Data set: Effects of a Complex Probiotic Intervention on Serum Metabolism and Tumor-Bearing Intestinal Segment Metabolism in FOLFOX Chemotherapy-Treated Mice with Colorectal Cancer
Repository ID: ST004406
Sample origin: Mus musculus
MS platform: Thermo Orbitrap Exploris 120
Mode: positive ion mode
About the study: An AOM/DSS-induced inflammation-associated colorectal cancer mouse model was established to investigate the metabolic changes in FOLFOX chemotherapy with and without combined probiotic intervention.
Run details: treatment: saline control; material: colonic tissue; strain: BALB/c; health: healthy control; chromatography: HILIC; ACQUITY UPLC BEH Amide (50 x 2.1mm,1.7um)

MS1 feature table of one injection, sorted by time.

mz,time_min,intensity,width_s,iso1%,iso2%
83.060,0.12,2.0e6,9,-,-
364.342,0.22,1.6e6,2,-,-
460.293,0.24,2.6e6,3,-,-
416.267,0.24,1.6e6,3,-,-
408.368,0.24,1.6e6,5,-,-
336.311,0.24,1.4e6,4,-,-
684.202,0.25,2.9e6,2,-,-
361.273,0.26,3.2e6,3,-,-
706.540,0.26,2.6e6,3,-,-
447.383,0.26,2.1e6,3,-,-
524.386,0.26,1.9e6,3,-,-
357.242,0.26,1.7e6,3,-,-
647.459,0.26,1.4e6,2,-,-
401.266,0.26,1.4e6,3,-,-
465.249,0.26,6.2e5,3,-,-
481.223,0.26,5.6e5,3,-,-
525.246,0.27,2.8e6,2,-,-
301.216,0.27,2.1e6,2,-,-
369.350,0.27,9.9e5,3,-,-
319.284,0.27,7.8e5,4,-,-
380.337,0.28,2.1e6,4,-,-
452.394,0.28,2.0e6,2,-,-
320.256,0.28,1.5e6,5,-,-
436.398,0.28,1.1e6,4,-,-
394.352,0.28,1.1e6,3,-,-
363.311,0.28,7.4e5,3,-,-
497.423,0.28,7.0e5,3,-,-
389.305,0.28,5.5e5,3,-,-
326.218,0.29,2.9e6,5,-,-
268.211,0.29,2.8e6,2,-,-
310.222,0.29,2.3e6,3,-,-
325.216,0.29,1.6e6,3,-,-
211.169,0.29,1.2e6,3,-,-
175.148,0.29,1.1e6,3,-,-
226.180,0.29,1.0e6,4,-,-
316.223,0.30,3.0e6,3,-,-
231.058,0.30,2.7e6,3,-,-
384.295,0.30,2.6e6,3,-,-
372.290,0.30,2.0e6,4,-,-
303.231,0.30,1.7e6,3,-,-
556.441,0.30,1.6e6,3,-,-
600.467,0.30,1.4e6,5,-,-
319.226,0.30,1.1e6,4,-,-
200.164,0.30,6.2e5,5,-,-
740.521,0.31,2.8e6,3,-,-
744.552,0.31,2.4e6,2,-,-
318.300,0.31,2.4e6,2,-,-
740.556,0.31,2.4e6,2,-,-
720.552,0.31,1.9e6,3,-,-
702.541,0.31,1.6e6,2,-,-
728.557,0.31,1.1e6,2,-,-
718.536,0.31,1.0e6,3,-,-
700.526,0.31,8.3e5,3,-,-
778.534,0.33,2.5e6,3,-,-
742.534,0.33,2.4e6,2,-,-
207.076,0.33,1.5e6,3,-,-
290.268,0.33,1.5e6,2,-,-
746.511,0.33,1.2e6,3,-,-
752.519,0.33,1.2e6,4,-,-
704.522,0.33,8.3e5,3,-,-
83.060,0.34,2.7e6,7,-,-
437.193,0.34,2.7e6,3,-,-
273.167,0.34,2.4e6,3,-,-
158.165,0.34,1.4e6,4,-,-
165.051,0.34,1.2e6,6,-,-
558.485,0.34,1.1e6,3,-,-
275.125,0.34,1.0e6,5,-,-
238.173,0.34,9.4e5,5,-,-
260.032,0.34,9.3e5,4,-,-
181.028,0.34,6.6e5,3,-,-
215.125,0.34,5.3e5,3,-,-
391.188,0.35,2.7e6,3,-,-
250.178,0.35,1.9e6,5,-,-
122.081,0.35,1.5e6,7,-,-
244.058,0.35,1.4e6,5,-,-
193.143,0.35,7.3e5,5,-,-
266.151,0.35,7.1e5,3,-,-
377.230,0.35,6.6e5,3,-,-
194.115,0.35,5.7e5,3,-,-
228.005,0.35,4.6e5,3,-,-
334.235,0.35,3.2e5,3,-,-
392.313,0.35,2.9e5,3,-,-
212.032,0.36,1.2e6,4,-,-
220.108,0.36,3.4e5,5,-,-
403.294,0.36,2.8e5,3,-,-
280.074,0.36,2.7e5,6,-,-
303.177,0.37,2.6e6,6,-,-
114.066,0.37,2.5e6,6,-,-
349.273,0.37,1.9e6,3,24,-
184.060,0.37,1.3e6,4,-,-
72.081,0.37,1.2e6,7,-,-
126.102,0.37,7.5e5,5,-,-
88.050,0.37,6.5e5,6,-,-
99.055,0.37,5.7e5,7,-,-
118.086,0.37,5.6e5,5,-,-
113.046,0.37,5.3e5,4,-,-
137.046,0.37,5.2e5,4,-,-
166.049,0.37,5.0e5,3,-,-
338.341,0.37,4.9e5,3,-,-
179.070,0.37,3.7e5,3,-,-
166.086,0.37,2.8e5,4,-,-
429.372,0.37,2.7e5,3,-,-
85.076,0.37,2.5e5,3,-,-
232.062,0.37,2.0e5,3,-,-
303.020,0.38,3.3e6,4,-,-
298.222,0.38,2.6e6,8,-,-
247.165,0.38,2.4e6,5,-,-
217.154,0.38,2.3e6,5,-,-
348.289,0.38,2.3e6,4,-,-
324.289,0.38,2.2e6,3,-,-
171.091,0.38,2.1e6,5,-,-
282.090,0.38,1.6e6,3,-,-
321.242,0.38,1.6e6,3,-,-
140.037,0.38,1.4e6,3,-,-
255.065,0.38,1.3e6,3,-,-
264.056,0.38,1.3e6,3,-,-
261.110,0.38,1.3e6,5,-,-
343.226,0.38,1.2e6,5,-,-
287.046,0.38,1.1e6,4,-,-
365.208,0.38,1.1e6,3,-,-
190.050,0.38,1.1e6,5,-,-
179.127,0.38,1.1e6,6,-,-
263.048,0.38,1.0e6,3,-,-
369.239,0.38,1.0e6,3,-,-
357.182,0.38,9.6e5,3,-,-
285.075,0.38,9.6e5,3,-,-
342.249,0.38,9.5e5,4,-,-
247.053,0.38,9.0e5,5,-,-
319.151,0.38,8.9e5,6,-,-
146.060,0.38,8.7e5,3,-,-
381.182,0.38,8.2e5,3,-,-
276.134,0.38,8.0e5,4,-,-
177.066,0.38,7.1e5,5,-,-
114.091,0.38,6.1e5,4,-,-
234.133,0.38,6.0e5,4,-,-
201.109,0.38,5.9e5,5,-,-
215.102,0.38,5.7e5,4,-,-
385.214,0.38,5.4e5,3,-,-
88.076,0.38,4.9e5,5,-,-
147.055,0.38,4.5e5,9,-,-
328.321,0.38,4.4e5,4,-,-
301.293,0.38,4.0e5,4,-,-
428.285,0.38,4.0e5,3,-,-
305.017,0.38,3.9e5,3,-,-
176.070,0.38,3.7e5,3,-,-
384.259,0.38,3.6e5,3,-,-
103.075,0.38,3.5e5,6,-,-
226.180,0.38,3.3e5,3,-,-
288.253,0.38,3.0e5,3,-,-
159.091,0.38,2.7e5,4,-,-
292.227,0.38,2.0e5,3,-,-
257.267,0.38,1.9e5,5,-,-
267.134,0.39,3.3e6,3,-,-
171.138,0.39,2.7e6,3,-,-
284.206,0.39,2.3e6,3,-,-
341.209,0.39,2.2e6,3,24,-
158.060,0.39,2.1e6,4,-,-
347.230,0.39,2.0e6,3,-,-
289.162,0.39,1.9e6,3,-,-
204.065,0.39,1.9e6,7,-,-
187.144,0.39,1.8e6,3,-,-
212.164,0.39,1.8e6,3,-,-
346.233,0.39,1.7e6,3,-,-
116.070,0.39,1.6e6,5,-,-
415.280,0.39,1.4e6,3,27,-
214.047,0.39,1.3e6,5,-,-
319.226,0.39,1.2e6,6,-,-
356.253,0.39,1.2e6,2,-,-
261.069,0.39,1.2e6,3,-,-
125.071,0.39,1.2e6,3,-,-
327.231,0.39,1.1e6,3,-,-
192.065,0.39,1.1e6,3,-,-
205.061,0.39,1.1e6,3,-,-
363.204,0.39,1.0e6,2,-,-
310.122,0.39,9.3e5,3,-,-
305.136,0.39,9.0e5,3,-,-
110.060,0.39,7.4e5,3,-,-
148.039,0.39,6.5e5,4,-,-
235.111,0.39,6.0e5,3,-,-
215.139,0.39,4.7e5,3,-,-
252.157,0.39,4.6e5,3,-,-
158.117,0.39,4.5e5,5,-,-
334.179,0.39,3.3e5,3,-,-
270.243,0.39,2.9e5,7,-,-
352.246,0.39,2.6e5,5,-,-
130.065,0.39,2.3e5,3,-,-
243.170,0.40,2.9e6,3,-,-
254.196,0.40,2.6e6,3,-,-
311.233,0.40,1.8e6,3,-,-
247.094,0.40,1.7e6,3,-,-
162.055,0.40,1.3e6,5,-,-
226.165,0.40,1.2e6,3,-,-
165.112,0.40,9.2e5,3,-,-
328.232,0.40,8.5e5,5,-,-
367.284,0.40,8.4e5,2,-,-
408.195,0.40,7.7e5,3,-,-
187.094,0.40,6.5e5,5,-,-
348.193,0.40,6.1e5,2,-,-
229.154,0.40,6.0e5,2,-,-
288.192,0.40,5.6e5,4,-,-
